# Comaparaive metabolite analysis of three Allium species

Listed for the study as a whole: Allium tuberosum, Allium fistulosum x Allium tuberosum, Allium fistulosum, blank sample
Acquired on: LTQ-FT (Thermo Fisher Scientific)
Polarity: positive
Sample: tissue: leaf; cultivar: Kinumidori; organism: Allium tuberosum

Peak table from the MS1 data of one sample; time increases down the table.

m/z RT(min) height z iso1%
663.143 11.46 2.1e4 - -
417.197 11.46 1.9e4 - -
193.554 11.50 4.0e4 - -
349.045 11.50 3.7e4 - -
454.040 11.50 3.0e4 - -
390.176 11.50 2.6e4 - -
810.433 11.50 2.4e4 - -
662.135 11.50 2.4e4 - -
226.129 11.50 2.3e4 - -
517.121 11.50 1.8e4 - -
286.150 11.50 1.7e4 - -
309.027 11.50 1.4e4 - -
249.206 11.53 3.6e4 - -
308.019 11.53 1.6e4 - -
195.088 11.59 2.4e4 - -
182.081 11.62 4.3e4 - -
236.184 11.62 2.6e4 - -
223.108 11.64 2.8e4 - -
540.946 11.67 2.1e4 - -
182.081 11.76 3.2e4 - -
329.006 11.79 2.2e4 - -
173.128 11.83 6.7e4 - -
391.284 11.86 2.5e4 - -
380.300 11.86 1.8e4 - -
784.271 11.89 6.1e4 - -
377.041 11.89 2.8e4 - -
208.063 12.02 4.7e4 - -
253.128 12.05 8.3e4 - -
612.208 12.05 2.3e4 - -
235.180 12.08 1.1e5 - -
208.064 12.08 9.4e4 - -
266.232 12.08 2.1e4 - -
296.033 12.11 1.5e4 - -
249.206 12.24 3.4e4 - -
274.006 12.24 3.0e4 - -
224.012 12.28 3.4e4 - -
765.228 12.28 2.5e4 - -
781.278 12.28 1.6e4 - -
799.290 12.28 1.6e4 - -
779.244 12.28 1.5e4 - -
912.354 12.38 9.1e4 1 29
380.300 12.38 3.5e4 - -
384.222 12.38 3.2e4 - -
338.253 12.38 2.8e4 - -
132.102 12.41 4.5e4 - -
910.338 12.41 4.0e4 - -
778.295 12.44 3.5e4 - -
609.258 12.46 2.8e4 - -
811.376 12.46 1.6e4 - -
376.028 12.46 1.6e4 - -
610.210 12.49 2.6e4 - -
812.416 12.49 1.4e4 - -
666.244 12.56 9.7e4 - -
235.181 12.56 8.4e4 1 21
142.097 12.56 1.7e4 - -
798.286 12.59 7.0e4 1 33
297.100 12.59 2.6e4 - -
781.277 12.59 1.8e4 - -
266.232 12.62 2.0e4 - -
383.144 12.62 2.0e4 - -
268.061 12.62 1.5e4 - -
1118.719 12.62 1.5e4 - -
364.160 12.66 4.6e4 - -
609.290 12.66 4.0e4 1 37
406.116 12.66 1.4e4 - -
235.181 12.69 9.5e4 1 19
253.128 12.69 8.2e4 - -
270.155 12.69 4.7e4 - -
478.228 12.69 2.8e4 - -
384.222 12.76 8.8e4 - -
380.300 12.79 4.5e4 - -
1495.672 12.79 2.7e4 - -
910.337 12.82 8.3e4 1 35
173.129 12.82 7.6e4 - -
132.102 12.82 5.7e4 - -
629.192 12.82 1.9e4 - -
582.206 12.82 1.7e4 - -
781.221 12.85 1.4e4 - -
224.011 12.88 3.8e4 - -
463.130 12.88 2.9e4 - -
253.128 12.95 6.8e4 - -
554.176 12.95 1.5e4 - -
300.090 13.02 3.1e4 - -
540.946 13.02 2.1e4 - -
268.061 13.02 1.9e4 - -
383.145 13.05 6.8e4 - -
779.245 13.08 1.0e5 1 29
796.271 13.08 8.7e4 1 36
371.145 13.08 6.4e4 - -
761.234 13.08 3.5e4 - -
249.206 13.08 3.5e4 - -
647.203 13.08 2.0e4 - -
417.086 13.08 1.6e4 - -
324.207 13.08 1.5e4 - -
878.163 13.08 1.5e4 - -
879.169 13.08 1.4e4 - -
418.094 13.12 8.3e4 - -
274.006 13.12 3.9e4 - -
649.218 13.12 3.5e4 - -
913.301 13.12 2.1e4 - -
224.012 13.18 4.3e4 - -
810.432 13.25 2.1e4 - -
266.232 13.29 2.9e4 - -
195.088 13.29 2.3e4 - -
235.181 13.32 1.1e5 - -
295.139 13.32 3.9e4 - -
312.165 13.32 3.0e4 - -
274.006 13.36 4.2e4 - -
268.061 13.39 1.6e4 - -
282.154 13.42 1.1e5 1 18
1103.700 13.42 1.5e4 - -
249.206 13.49 3.4e4 - -
201.054 13.49 1.7e4 - -
195.088 13.52 2.4e4 - -
364.045 13.52 1.8e4 - -
265.128 13.55 5.7e4 - -
142.097 13.55 2.2e4 - -
274.006 13.59 4.3e4 - -
267.143 13.62 8.5e4 - -
284.170 13.65 6.2e4 - -
300.108 13.65 1.9e4 - -
310.186 13.69 6.8e4 - -
1146.752 13.69 2.0e4 - -
529.249 13.72 9.7e4 - -
531.264 13.72 5.7e4 - -
365.053 13.72 4.9e4 - -
546.275 13.72 3.8e4 - -
292.088 13.72 3.6e4 - -
303.084 13.72 2.4e4 - -
364.045 13.72 2.4e4 - -
359.066 13.72 2.3e4 - -
221.567 13.72 1.6e4 - -
873.401 13.72 1.4e4 - -
300.165 13.75 1.7e4 - -
328.196 13.75 1.5e4 - -
810.433 13.78 2.9e4 - -
376.042 13.78 1.9e4 - -
533.280 13.81 8.2e4 - -
367.068 13.81 4.5e4 - -
469.353 13.81 4.2e4 - -
241.074 13.84 5.3e4 - -
253.128 13.84 4.1e4 - -
267.146 13.84 3.6e4 - -
208.082 13.84 2.3e4 - -
267.139 13.84 1.7e4 - -
298.186 13.88 2.0e4 - -
270.155 13.91 5.5e4 - -
142.097 13.91 2.5e4 - -
315.093 13.91 1.5e4 - -
224.012 13.94 3.8e4 - -
284.062 13.94 1.5e4 - -
142.097 14.03 2.3e4 - -
348.165 14.07 1.5e4 - -
537.149 14.10 3.3e4 - -
227.983 14.12 1.5e4 - -
344.086 14.15 2.2e4 - -
195.088 14.18 2.4e4 - -
201.587 14.23 2.0e4 - -
361.139 14.23 1.5e4 - -
306.999 14.26 3.4e4 - -
142.097 14.26 2.3e4 - -
198.185 14.26 1.6e4 - -
294.264 14.29 3.1e4 - -
391.284 14.32 2.5e4 - -
224.186 14.32 1.8e4 - -
224.012 14.35 5.5e4 - -
810.934 14.35 2.4e4 2 50
610.294 14.41 1.8e4 - -
315.093 14.47 1.7e4 - -
198.112 14.50 1.9e4 - -
224.012 14.53 5.3e4 - -
417.126 14.59 4.0e4 - -
241.074 14.59 2.2e4 - -
818.912 14.62 1.8e4 - -
267.144 14.62 1.5e4 - -
195.087 14.66 2.2e4 - -
1103.700 14.66 1.5e4 - -
274.006 14.69 3.7e4 - -
142.097 14.69 2.7e4 - -
381.035 14.69 1.7e4 - -
540.946 14.72 3.1e4 - -
382.170 14.72 1.8e4 - -
235.183 14.72 1.6e4 - -
267.144 14.75 4.2e4 - -
224.012 14.78 3.7e4 - -
432.222 14.81 3.3e4 - -
1352.884 14.84 2.6e4 - -
207.110 14.86 8.9e4 - -
414.284 14.86 4.5e4 - -
166.085 14.89 7.0e4 - -
166.087 14.92 7.8e4 - -
810.373 14.92 3.6e4 1 44
609.258 14.92 3.6e4 - -
812.415 14.92 1.8e4 - -
142.098 14.98 2.5e4 - -
609.290 15.01 5.4e4 - -
540.611 15.10 2.9e4 - -
376.042 15.10 2.3e4 - -
274.007 15.13 2.7e4 - -
711.197 15.19 1.6e4 - -
142.097 15.21 3.3e4 - -
729.208 15.21 3.1e4 - -
296.170 15.24 5.8e4 - -
249.206 15.24 3.6e4 - -
281.159 15.24 3.4e4 - -
324.202 15.24 2.0e4 - -
224.012 15.26 4.5e4 - -
250.128 15.26 1.8e4 - -
573.189 15.29 9.5e4 - -
376.106 15.29 2.0e4 - -
1495.677 15.29 1.8e4 - -
935.267 15.31 3.1e4 - -
199.062 15.31 1.5e4 - -
810.432 15.38 2.7e4 2 100
654.199 15.38 2.6e4 - -
267.144 15.38 2.1e4 - -
707.150 15.41 8.6e4 - -
354.065 15.41 4.0e4 - -
236.184 15.41 2.8e4 - -
720.267 15.44 5.0e4 - -
634.231 15.44 3.6e4 - -
195.088 15.44 2.8e4 - -
812.418 15.44 1.6e4 - -
811.918 15.46 5.0e4 - -
142.097 15.46 3.6e4 - -
810.895 15.49 2.4e4 - -
376.028 15.49 1.8e4 - -
818.411 15.49 1.4e4 - -
375.958 15.52 1.7e4 - -
463.093 15.55 2.4e4 - -
367.196 15.55 2.1e4 - -
198.185 15.55 1.7e4 - -
444.092 15.58 8.7e4 - -
609.289 15.58 5.8e4 - -
811.376 15.61 1.6e4 - -
266.232 15.64 3.3e4 - -
324.207 15.64 1.5e4 - -
555.114 15.74 2.5e4 - -
224.012 15.77 5.5e4 - -
244.064 15.77 3.1e4 - -
296.170 15.77 1.7e4 - -
919.271 15.84 9.4e4 1 40
281.159 15.84 5.5e4 - -
279.144 15.84 1.5e4 - -
554.110 15.88 9.1e4 - -
609.259 15.88 3.6e4 - -
810.433 15.88 2.8e4 - -
297.057 15.91 2.5e4 - -
207.159 15.94 1.4e4 - -
376.042 15.98 2.6e4 - -
323.170 15.98 1.9e4 - -
537.149 16.01 2.8e4 - -
224.186 16.01 1.8e4 - -
198.185 16.04 1.7e4 - -
455.598 16.04 1.6e4 - -
773.178 16.08 8.0e4 1 32
455.096 16.08 6.0e4 - -
800.173 16.08 4.6e4 2 69
773.245 16.08 2.9e4 1 56
274.007 16.08 2.8e4 - -
227.983 16.08 1.7e4 - -
480.157 16.08 1.7e4 - -
224.012 16.11 5.0e4 - -
610.294 16.11 2.2e4 - -
810.399 16.15 4.2e4 - -
434.583 16.15 3.4e4 - -
826.125 16.15 2.3e4 - -
827.132 16.15 2.0e4 - -
873.137 16.15 1.8e4 - -
459.209 16.25 1.5e4 - -
235.057 16.31 4.3e4 - -
281.159 16.31 3.2e4 - -
518.172 16.37 5.1e4 - -
249.206 16.37 3.8e4 - -
231.064 16.37 2.7e4 - -
463.130 16.37 2.0e4 - -
198.185 16.37 1.7e4 - -
382.029 16.37 1.4e4 - -
554.111 16.40 9.0e4 1 26
342.176 16.43 5.1e4 - -
298.097 16.43 4.0e4 - -
425.074 16.43 3.2e4 - -
420.095 16.43 3.0e4 - -
421.170 16.43 2.7e4 - -
972.484 16.43 2.4e4 2 85
933.423 16.43 1.8e4 - -
325.149 16.46 5.6e4 - -
703.210 16.46 4.4e4 - -
666.318 16.46 2.9e4 - -
195.088 16.46 2.8e4 - -
649.290 16.46 1.7e4 - -
142.097 16.49 3.7e4 - -
378.025 16.49 1.6e4 - -
609.261 16.55 3.6e4 - -
554.176 16.55 1.9e4 - -
415.117 16.58 8.6e4 - -
281.159 16.58 4.7e4 - -
497.272 16.58 1.6e4 - -
540.612 16.61 4.0e4 - -
1118.721 16.64 4.2e4 - -
366.212 16.64 1.5e4 - -
329.134 16.68 4.5e4 - -
1146.752 16.68 1.4e4 - -
312.108 16.71 1.0e5 1 16
469.353 16.74 3.9e4 - -
1103.701 16.74 1.8e4 - -
859.213 16.81 9.7e4 1 36
266.232 16.81 3.4e4 - -
142.098 16.81 2.6e4 - -
541.281 16.81 1.8e4 - -
913.133 16.81 1.5e4 - -
603.480 16.87 8.6e4 - -
723.974 16.87 5.4e4 - -
724.174 16.87 4.9e4 - -
603.146 16.87 4.3e4 - -
444.092 16.87 4.2e4 - -
603.313 16.90 9.0e4 3 81
723.573 16.90 4.0e4 - -
723.774 16.93 5.5e4 - -
307.169 16.93 4.4e4 - -
603.814 16.93 4.0e4 - -
359.746 16.93 1.4e4 - -
251.052 16.96 3.3e4 - -
603.980 16.96 2.7e4 - -
724.375 16.96 2.5e4 - -
249.207 16.96 2.3e4 - -
480.132 16.99 4.9e4 - -
224.012 16.99 4.1e4 - -
373.076 16.99 2.7e4 - -
269.811 16.99 1.8e4 - -
142.097 17.02 4.0e4 - -
369.175 17.05 2.4e4 - -
195.088 17.05 2.3e4 - -
224.186 17.05 1.6e4 - -
1119.725 17.08 2.6e4 - -
302.123 17.11 6.0e4 - -
224.012 17.11 4.3e4 - -
376.043 17.14 2.8e4 - -
300.201 17.14 1.9e4 - -
227.983 17.14 1.6e4 - -
246.123 17.17 5.3e4 - -
625.275 17.22 1.6e4 - -
671.293 17.24 5.9e4 - -
142.097 17.27 4.7e4 - -
497.249 17.27 3.9e4 - -
577.166 17.27 3.6e4 - -
246.119 17.27 3.4e4 - -
818.412 17.27 1.9e4 - -
607.264 17.27 1.7e4 - -
409.187 17.29 7.0e4 - -
387.104 17.29 6.1e4 - -
591.182 17.29 5.8e4 - -
539.259 17.29 4.2e4 - -
569.234 17.29 3.4e4 - -
453.295 17.29 3.1e4 - -
810.874 17.29 2.9e4 - -
246.127 17.29 2.1e4 - -
573.265 17.32 9.9e4 - -
515.115 17.32 8.5e4 - -
506.213 17.32 3.8e4 - -
224.012 17.35 5.0e4 - -
274.007 17.38 2.0e4 - -
249.206 17.40 3.2e4 - -
142.098 17.43 3.9e4 - -
658.793 17.43 3.7e4 - -
386.202 17.43 3.3e4 - -
253.077 17.43 2.4e4 - -
810.886 17.43 1.7e4 - -
811.374 17.43 1.6e4 - -
810.933 17.48 3.0e4 - -
387.092 17.48 2.3e4 - -
391.284 17.48 2.3e4 - -
224.186 17.48 1.9e4 - -
1147.086 17.48 1.6e4 - -
227.983 17.51 1.5e4 - -
610.294 17.54 2.1e4 - -
810.951 17.54 1.5e4 - -
811.437 17.54 1.4e4 - -
142.097 17.59 4.2e4 - -
207.570 17.59 2.2e4 - -
381.035 17.62 2.5e4 - -
307.139 17.62 2.2e4 - -
324.165 17.62 1.6e4 - -
609.291 17.65 6.6e4 - -
366.212 17.65 2.0e4 - -
778.746 17.68 3.9e4 - -
778.545 17.68 3.2e4 - -
483.197 17.68 3.2e4 - -
648.956 17.68 2.2e4 - -
367.160 17.74 9.0e4 - -
764.330 17.80 3.5e4 - -
810.884 17.80 2.3e4 2 53
764.531 17.83 5.0e4 - -
764.731 17.83 2.7e4 - -
404.119 17.83 1.6e4 - -
284.044 17.83 1.6e4 - -
365.138 17.86 7.0e4 - -
586.083 17.86 3.1e4 - -
306.999 17.86 2.9e4 - -
440.149 17.89 4.9e4 - -
